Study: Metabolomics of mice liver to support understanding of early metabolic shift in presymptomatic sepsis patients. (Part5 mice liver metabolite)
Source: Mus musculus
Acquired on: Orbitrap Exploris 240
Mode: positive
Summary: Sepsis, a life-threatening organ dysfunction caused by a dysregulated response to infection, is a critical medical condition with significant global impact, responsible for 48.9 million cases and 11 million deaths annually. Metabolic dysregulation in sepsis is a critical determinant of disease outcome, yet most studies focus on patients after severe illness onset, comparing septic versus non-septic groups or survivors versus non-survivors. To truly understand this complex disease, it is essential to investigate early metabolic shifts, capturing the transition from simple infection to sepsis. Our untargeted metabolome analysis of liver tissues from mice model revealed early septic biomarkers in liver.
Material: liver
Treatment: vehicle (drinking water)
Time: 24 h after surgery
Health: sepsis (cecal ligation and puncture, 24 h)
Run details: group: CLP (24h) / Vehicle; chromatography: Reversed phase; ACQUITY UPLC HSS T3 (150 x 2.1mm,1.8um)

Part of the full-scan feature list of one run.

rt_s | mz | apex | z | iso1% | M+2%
426 | 870.668 | 1.9e5 | - | - | -
426 | 386.275 | 1.3e5 | - | - | -
427 | 511.328 | 8.0e5 | 2 | 51 | -
427 | 719.050 | 6.9e5 | 3 | 94 | -
427 | 748.385 | 3.7e5 | - | - | -
427 | 698.907 | 3.0e5 | 2 | 59 | -
427 | 856.062 | 2.9e5 | - | - | -
427 | 748.720 | 2.2e5 | - | - | -
427 | 743.393 | 1.9e5 | - | - | -
427 | 759.999 | 1.5e5 | - | - | -
427 | 823.433 | 1.2e5 | - | - | -
427 | 533.341 | 9.1e5 | 2 | 45 | -
427 | 566.298 | 7.0e5 | - | - | -
427 | 753.411 | 7.0e5 | 2 | 77 | -
427 | 718.095 | 6.2e5 | - | - | -
427 | 861.311 | 5.9e5 | - | - | -
427 | 860.911 | 5.1e5 | - | - | -
427 | 717.426 | 3.7e5 | - | - | -
427 | 729.599 | 3.4e5 | - | - | -
427 | 615.225 | 2.6e5 | - | - | -
427 | 306.155 | 2.1e5 | - | - | -
427 | 832.817 | 1.6e5 | - | - | -
427 | 490.266 | 1.6e5 | - | - | -
428 | 717.593 | 8.5e5 | 3 | 99 | -
428 | 219.138 | 7.4e5 | - | - | -
428 | 861.110 | 6.7e5 | - | - | -
428 | 593.328 | 6.6e5 | - | - | -
428 | 335.134 | 4.8e5 | - | - | -
428 | 229.143 | 4.5e5 | - | - | -
428 | 615.511 | 4.2e5 | - | - | -
428 | 227.128 | 1.9e5 | - | - | -
429 | 229.227 | 8.2e5 | - | - | -
429 | 555.354 | 7.8e5 | - | - | -
429 | 373.090 | 5.2e5 | - | - | -
429 | 366.176 | 4.4e5 | - | - | -
429 | 301.162 | 3.5e5 | - | - | -
429 | 861.510 | 2.9e5 | - | - | -
429 | 860.711 | 2.1e5 | - | - | -
429 | 796.788 | 1.9e5 | 3 | 132 | -
429 | 128.107 | 1.7e5 | - | - | -
429 | 181.122 | 1.4e5 | - | - | -
429 | 97.065 | 1.1e5 | - | - | -
429 | 750.295 | 8.7e5 | 3 | 100 | -
429 | 750.407 | 8.1e5 | - | - | -
429 | 675.466 | 7.1e5 | - | - | -
429 | 675.366 | 6.0e5 | - | - | -
429 | 675.667 | 4.7e5 | - | - | -
429 | 764.854 | 4.0e5 | - | - | -
429 | 107.086 | 3.9e5 | - | - | -
429 | 764.967 | 3.8e5 | - | - | -
429 | 843.957 | 3.7e5 | - | - | -
429 | 455.739 | 3.7e5 | - | - | -
429 | 839.867 | 3.5e5 | - | - | -
429 | 241.141 | 2.9e5 | - | - | -
429 | 896.751 | 2.6e5 | - | - | -
429 | 698.144 | 2.6e5 | - | - | -
429 | 186.149 | 2.0e5 | - | - | -
429 | 863.810 | 1.7e5 | - | - | -
429 | 81.070 | 1.6e5 | - | - | -
430 | 716.721 | 8.2e5 | - | - | -
430 | 675.566 | 8.0e5 | - | - | -
430 | 577.367 | 6.9e5 | 2 | 57 | -
430 | 764.744 | 6.7e5 | - | - | -
430 | 716.610 | 6.7e5 | 3 | 104 | -
430 | 716.832 | 5.4e5 | - | - | -
430 | 750.183 | 4.9e5 | 3 | 198 | -
430 | 806.185 | 4.4e5 | - | - | -
430 | 777.421 | 4.1e5 | - | - | -
430 | 223.130 | 3.9e5 | - | - | -
430 | 844.207 | 3.5e5 | - | - | -
430 | 844.082 | 3.4e5 | - | - | -
430 | 169.122 | 2.9e5 | - | - | -
430 | 688.371 | 2.7e5 | - | - | -
430 | 163.075 | 2.5e5 | - | - | -
430 | 699.881 | 2.3e5 | - | - | -
430 | 645.049 | 2.0e5 | - | - | -
430 | 314.850 | 2.0e5 | - | - | -
430 | 645.349 | 1.9e5 | - | - | -
430 | 168.138 | 1.8e5 | - | - | -
431 | 380.252 | 9.6e5 | - | - | -
431 | 685.682 | 8.9e5 | - | - | -
431 | 959.553 | 7.9e5 | - | - | -
431 | 959.751 | 5.8e5 | - | - | -
431 | 599.380 | 5.8e5 | - | - | -
431 | 799.294 | 5.7e5 | - | - | -
431 | 732.950 | 4.6e5 | - | - | -
431 | 733.172 | 3.6e5 | - | - | -
431 | 777.308 | 3.6e5 | - | - | -
431 | 811.634 | 3.3e5 | - | - | -
431 | 717.055 | 3.3e5 | - | - | -
431 | 227.175 | 3.1e5 | - | - | -
431 | 806.435 | 3.1e5 | - | - | -
431 | 959.954 | 3.0e5 | - | - | -
431 | 702.603 | 2.9e5 | - | - | -
431 | 685.970 | 2.7e5 | - | - | -
431 | 702.379 | 2.5e5 | - | - | -
431 | 699.679 | 2.4e5 | - | - | -
431 | 675.767 | 2.1e5 | - | - | -
431 | 164.984 | 1.8e5 | - | - | -
431 | 137.096 | 1.3e5 | - | - | -
431 | 696.390 | 9.6e5 | - | - | -
431 | 685.539 | 8.0e5 | - | - | -
431 | 959.351 | 6.9e5 | - | - | -
431 | 959.151 | 5.4e5 | - | - | -
431 | 685.826 | 4.8e5 | - | - | -
431 | 811.467 | 4.6e5 | 3 | 75 | -
431 | 698.746 | 4.2e5 | - | - | -
431 | 733.061 | 3.7e5 | 3 | 69 | -
431 | 790.210 | 3.6e5 | - | - | -
431 | 888.484 | 2.5e5 | - | - | -
431 | 811.251 | 2.4e5 | - | - | -
431 | 560.487 | 2.3e5 | - | - | -
431 | 163.977 | 2.3e5 | - | - | -
431 | 111.092 | 1.8e5 | - | - | -
432 | 672.383 | 1.0e6 | - | - | -
432 | 789.875 | 8.1e5 | - | - | -
432 | 840.479 | 8.0e5 | - | - | -
432 | 840.227 | 7.9e5 | 2 | 80 | -
432 | 672.584 | 7.2e5 | - | - | -
432 | 711.087 | 7.1e5 | - | - | -
432 | 789.986 | 6.9e5 | - | - | -
432 | 710.987 | 6.3e5 | - | - | -
432 | 710.887 | 5.2e5 | - | - | -
432 | 672.784 | 5.2e5 | - | - | -
432 | 711.189 | 5.0e5 | - | - | -
432 | 789.762 | 5.0e5 | 3 | 124 | -
432 | 711.288 | 4.4e5 | - | - | -
432 | 621.394 | 4.4e5 | - | - | -
432 | 672.182 | 3.4e5 | - | - | -
432 | 672.985 | 3.4e5 | - | - | -
432 | 796.301 | 2.6e5 | - | - | -
432 | 710.786 | 2.6e5 | - | - | -
432 | 888.357 | 2.3e5 | - | - | -
432 | 921.646 | 2.3e5 | - | - | -
432 | 863.983 | 1.6e5 | - | - | -
433 | 857.735 | 8.7e5 | 2 | 158 | -
433 | 686.992 | 8.6e5 | - | - | -
433 | 686.391 | 6.0e5 | 1 | 32 | -
433 | 572.494 | 4.7e5 | - | - | -
433 | 687.192 | 4.6e5 | - | - | -
433 | 273.167 | 4.0e5 | - | - | -
433 | 643.406 | 3.9e5 | - | - | -
433 | 572.327 | 3.6e5 | 3 | 82 | -
433 | 117.091 | 2.7e5 | - | - | -
433 | 223.117 | 1.0e5 | - | - | -
433 | 207.159 | 2.6e5 | - | - | -
433 | 211.133 | 1.8e5 | - | - | -
433 | 207.099 | 1.4e5 | - | - | -
434 | 839.980 | 6.7e5 | 1 | 43 | -
434 | 839.815 | 5.4e5 | 3 | 88 | -
434 | 828.645 | 4.6e5 | - | - | -
434 | 167.107 | 3.9e5 | - | - | -
434 | 841.234 | 2.3e5 | - | - | -
434 | 173.962 | 1.2e5 | - | - | -
435 | 709.840 | 1.1e6 | - | - | -
435 | 199.094 | 1.1e6 | - | - | -
435 | 327.170 | 9.8e5 | - | - | -
435 | 710.126 | 8.4e5 | - | - | -
435 | 709.697 | 8.3e5 | - | - | -
435 | 332.197 | 6.8e5 | - | - | -
435 | 710.269 | 6.0e5 | - | - | -
435 | 827.646 | 5.2e5 | - | - | -
435 | 812.171 | 5.2e5 | - | - | -
435 | 121.050 | 5.0e5 | - | - | -
435 | 812.029 | 4.3e5 | - | - | -
435 | 741.698 | 3.8e5 | - | - | -
435 | 101.060 | 3.6e5 | - | - | -
435 | 719.988 | 3.0e5 | - | - | -
435 | 709.553 | 2.9e5 | - | - | -
435 | 649.110 | 2.6e5 | - | - | -
435 | 836.966 | 2.5e5 | - | - | -
435 | 741.554 | 2.0e5 | - | - | -
435 | 235.154 | 1.9e5 | - | - | -
435 | 197.117 | 1.2e5 | - | - | -
435 | 830.314 | 1.0e6 | - | - | -
435 | 356.254 | 8.4e5 | - | - | -
435 | 830.649 | 6.4e5 | - | - | -
435 | 830.148 | 6.3e5 | 3 | 134 | -
435 | 711.841 | 5.2e5 | - | - | -
435 | 711.985 | 4.3e5 | - | - | -
435 | 710.414 | 4.0e5 | - | - | -
435 | 861.491 | 3.9e5 | - | - | -
435 | 741.839 | 3.9e5 | - | - | -
435 | 711.699 | 3.3e5 | - | - | -
435 | 712.129 | 3.2e5 | - | - | -
435 | 354.285 | 1.5e5 | - | - | -
436 | 88.022 | 9.5e5 | - | - | -
436 | 613.429 | 8.8e5 | - | - | -
436 | 179.107 | 8.5e5 | - | - | -
436 | 689.393 | 4.4e5 | - | - | -
436 | 689.594 | 4.4e5 | - | - | -
436 | 181.071 | 3.9e5 | - | - | -
436 | 163.061 | 3.8e5 | - | - | -
436 | 852.461 | 1.4e5 | - | - | -
437 | 151.112 | 7.1e5 | - | - | -
437 | 223.130 | 5.5e5 | - | - | -
437 | 171.102 | 5.3e5 | - | - | -
437 | 202.144 | 5.0e5 | - | - | -
437 | 133.101 | 5.0e5 | - | - | -
437 | 93.070 | 3.8e5 | - | - | -
437 | 861.740 | 3.4e5 | - | - | -
437 | 187.126 | 1.6e5 | - | - | -
437 | 87.080 | 1.3e5 | - | - | -
437 | 225.043 | 8.0e5 | - | - | -
437 | 842.052 | 6.4e5 | - | - | -
437 | 685.087 | 4.6e5 | - | - | -
437 | 684.799 | 3.6e5 | - | - | -
437 | 123.117 | 3.6e5 | - | - | -
437 | 183.102 | 3.3e5 | - | - | -
437 | 104.963 | 2.2e5 | - | - | -
438 | 842.251 | 5.1e5 | - | - | -
438 | 842.451 | 4.0e5 | - | - | -
439 | 841.853 | 5.4e5 | - | - | -
439 | 776.357 | 3.4e5 | - | - | -
439 | 195.138 | 3.2e5 | - | - | -
439 | 155.107 | 9.6e5 | - | - | -
439 | 185.114 | 6.6e5 | - | - | -
439 | 195.099 | 5.7e5 | - | - | -
439 | 109.101 | 4.0e5 | - | - | -
439 | 173.117 | 4.0e5 | - | - | -
441 | 739.721 | 9.5e5 | - | - | -
441 | 734.716 | 9.0e5 | - | - | -
441 | 839.534 | 8.9e5 | - | - | -
441 | 760.890 | 7.9e5 | - | - | -
442 | 839.315 | 8.0e5 | - | - | -
443 | 783.499 | 1.1e6 | - | - | -
443 | 783.432 | 9.2e5 | - | - | -
443 | 856.721 | 5.3e5 | - | - | -
443 | 746.164 | 5.2e5 | - | - | -
444 | 774.926 | 1.1e6 | - | - | -
444 | 95.085 | 8.8e5 | - | - | -
445 | 804.938 | 1.0e6 | - | - | -
445 | 804.815 | 7.8e5 | - | - | -
447 | 857.344 | 6.0e5 | - | - | -
447 | 796.488 | 5.2e5 | - | - | -
447 | 828.387 | 5.0e5 | - | - | -
448 | 746.779 | 8.6e5 | - | - | -
449 | 857.267 | 9.8e5 | - | - | -
449 | 203.086 | 8.7e5 | - | - | -
449 | 643.032 | 1.1e6 | - | - | -
449 | 826.750 | 9.4e5 | - | - | -
449 | 758.528 | 7.0e5 | - | - | -
454 | 158.027 | 9.0e5 | - | - | -
455 | 109.065 | 5.6e5 | - | - | -
455 | 759.587 | 4.1e5 | - | - | -
455 | 268.188 | 7.4e5 | - | - | -
455 | 167.107 | 3.0e5 | - | - | -
455 | 104.963 | 2.5e5 | - | - | -
456 | 347.170 | 1.0e6 | - | - | -
457 | 772.470 | 6.1e5 | - | - | -
457 | 207.138 | 4.7e5 | - | - | -
457 | 227.127 | 2.4e5 | - | - | -
457 | 216.196 | 7.3e5 | - | - | -
457 | 461.291 | 6.7e5 | - | - | -
457 | 225.110 | 4.8e5 | - | - | -
457 | 185.117 | 3.9e5 | - | - | -
457 | 213.149 | 3.0e5 | - | - | -
458 | 181.122 | 1.1e6 | - | - | -
458 | 483.304 | 8.7e5 | - | - | -
459 | 527.330 | 7.5e5 | - | - | -
459 | 505.317 | 7.0e5 | - | - | -
459 | 549.343 | 5.8e5 | - | - | -
459 | 75.044 | 2.4e5 | - | - | -
460 | 223.133 | 1.0e6 | - | - | -
460 | 820.652 | 9.1e5 | - | - | -
460 | 205.122 | 6.4e5 | - | - | -
460 | 186.149 | 5.6e5 | - | - | -
460 | 155.107 | 5.4e5 | - | - | -
460 | 271.190 | 2.2e5 | - | - | -
460 | 337.116 | 7.0e5 | - | - | -
460 | 315.134 | 6.5e5 | - | - | -
460 | 144.138 | 5.7e5 | - | - | -
460 | 169.122 | 3.0e5 | - | - | -
461 | 163.075 | 8.2e5 | - | - | -
461 | 384.296 | 6.6e5 | - | - | -
461 | 367.269 | 5.4e5 | - | - | -
461 | 201.149 | 3.2e5 | - | - | -
461 | 257.211 | 2.5e5 | - | - | -
461 | 682.290 | 2.4e5 | - | - | -
461 | 101.060 | 2.4e5 | - | - | -
462 | 381.297 | 2.5e5 | - | - | -
463 | 217.122 | 9.8e5 | - | - | -
463 | 200.165 | 4.4e5 | - | - | -
463 | 245.175 | 2.5e5 | - | - | -
465 | 304.175 | 4.2e5 | - | - | -
465 | 199.180 | 4.1e5 | - | - | -
466 | 177.055 | 1.1e6 | - | - | -
466 | 242.211 | 1.1e6 | - | - | -
466 | 107.049 | 1.0e6 | - | - | -
466 | 249.149 | 9.7e5 | - | - | -
466 | 227.212 | 8.4e5 | - | - | -
466 | 235.133 | 6.8e5 | - | - | -
466 | 95.086 | 6.7e5 | - | - | -
466 | 109.101 | 9.5e5 | - | - | -
466 | 90.977 | 3.9e5 | - | - | -
467 | 241.178 | 5.5e5 | - | - | -
467 | 255.158 | 4.6e5 | - | - | -
467 | 123.080 | 2.7e5 | - | - | -
468 | 217.143 | 2.7e5 | - | - | -
468 | 203.128 | 2.2e5 | - | - | -
468 | 226.952 | 1.8e5 | - | - | -
468 | 346.222 | 7.4e5 | - | - | -
468 | 191.164 | 4.9e5 | - | - | -
468 | 219.138 | 3.7e5 | - | - | -
470 | 225.043 | 8.2e5 | - | - | -
470 | 237.079 | 4.5e5 | - | - | -
470 | 183.138 | 3.0e5 | - | - | -
470 | 267.195 | 2.6e5 | - | - | -
470 | 237.157 | 7.6e5 | - | - | -
470 | 170.154 | 7.6e5 | - | - | -
470 | 241.141 | 5.1e5 | - | - | -
470 | 240.196 | 4.5e5 | - | - | -
470 | 215.164 | 4.2e5 | - | - | -
470 | 201.149 | 3.0e5 | - | - | -
471 | 265.104 | 1.0e6 | - | - | -
471 | 308.170 | 6.6e5 | - | - | -
471 | 81.070 | 5.5e5 | - | - | -
471 | 237.147 | 3.9e5 | - | - | -
471 | 442.337 | 3.5e5 | - | - | -
471 | 100.076 | 2.5e5 | - | - | -
471 | 185.154 | 2.4e5 | - | - | -
472 | 317.243 | 7.2e5 | - | - | -
472 | 102.091 | 3.3e5 | - | - | -
472 | 281.174 | 2.1e5 | - | - | -
472 | 304.894 | 4.3e5 | - | - | -
472 | 153.127 | 1.5e5 | - | - | -
473 | 348.990 | 7.0e5 | - | - | -
473 | 350.987 | 6.9e5 | - | - | -
473 | 254.994 | 5.7e5 | - | - | -
473 | 98.984 | 4.3e5 | - | - | -
473 | 450.825 | 1.8e5 | - | - | -
474 | 244.206 | 4.2e5 | - | - | -
474 | 223.116 | 1.8e5 | - | - | -
475 | 197.154 | 3.5e5 | - | - | -
475 | 87.077 | 2.4e5 | - | - | -
476 | 202.180 | 7.6e5 | - | - | -
476 | 266.139 | 3.9e5 | - | - | -
476 | 207.174 | 1.7e5 | - | - | -
476 | 181.159 | 1.6e5 | - | - | -
476 | 242.211 | 4.7e5 | - | - | -
476 | 340.348 | 2.6e5 | - | - | -
477 | 620.291 | 7.9e5 | - | - | -
477 | 376.298 | 6.3e5 | - | - | -
477 | 828.717 | 2.7e5 | - | - | -
477 | 269.174 | 2.0e5 | - | - | -
477 | 263.164 | 1.5e5 | - | - | -
478 | 97.101 | 5.5e5 | - | - | -
478 | 277.179 | 3.2e5 | - | - | -
478 | 179.107 | 3.0e5 | - | - | -
478 | 396.274 | 2.9e5 | - | - | -
478 | 203.128 | 2.5e5 | - | - | -
478 | 217.143 | 1.8e5 | - | - | -
478 | 163.075 | 1.7e5 | - | - | -
478 | 115.075 | 1.2e5 | - | - | -
479 | 309.204 | 5.3e5 | - | - | -
479 | 177.127 | 4.5e5 | - | - | -
479 | 427.317 | 3.8e5 | - | - | -
479 | 187.148 | 2.7e5 | - | - | -
479 | 205.159 | 2.4e5 | - | - | -
480 | 382.300 | 2.1e5 | - | - | -
480 | 240.196 | 1.8e5 | - | - | -
480 | 361.327 | 7.5e5 | - | - | -
480 | 213.148 | 3.5e5 | - | - | -
480 | 267.195 | 3.3e5 | - | - | -
480 | 307.188 | 2.8e5 | - | - | -
480 | 333.300 | 1.5e5 | - | - | -
480 | 301.141 | 1.4e5 | - | - | -
480 | 226.141 | 1.3e5 | - | - | -
481 | 228.268 | 7.2e5 | - | - | -
481 | 534.290 | 3.2e5 | - | - | -
481 | 339.214 | 2.4e5 | - | - | -
481 | 116.107 | 1.5e5 | - | - | -
481 | 174.128 | 1.5e5 | - | - | -
481 | 295.190 | 5.8e5 | - | - | -
481 | 318.281 | 4.3e5 | - | - | -
481 | 299.062 | 3.4e5 | - | - | -
481 | 285.206 | 3.3e5 | - | - | -
481 | 297.242 | 2.5e5 | - | - | -
481 | 213.185 | 2.2e5 | - | - | -
481 | 241.143 | 2.2e5 | - | - | -
481 | 279.232 | 1.9e5 | - | - | -
481 | 500.379 | 1.7e5 | - | - | -
481 | 102.128 | 1.6e5 | - | - | -
482 | 198.185 | 3.9e5 | - | - | -
482 | 287.233 | 1.7e5 | - | - | -
482 | 85.065 | 1.4e5 | - | - | -
483 | 369.384 | 4.2e5 | - | - | -
483 | 698.264 | 2.7e5 | - | - | -
483 | 179.143 | 9.2e4 | - | - | -
483 | 288.290 | 9.7e5 | - | - | -
483 | 227.201 | 6.6e5 | - | - | -
483 | 384.274 | 3.5e5 | - | - | -
483 | 210.185 | 2.4e5 | - | - | -
483 | 258.206 | 1.8e5 | - | - | -
483 | 196.170 | 1.7e5 | - | - | -
483 | 366.285 | 1.2e5 | - | - | -
484 | 319.175 | 3.5e5 | - | - | -
484 | 183.174 | 1.7e5 | - | - | -
484 | 341.305 | 1.5e5 | - | - | -
484 | 117.091 | 1.4e5 | - | - | -
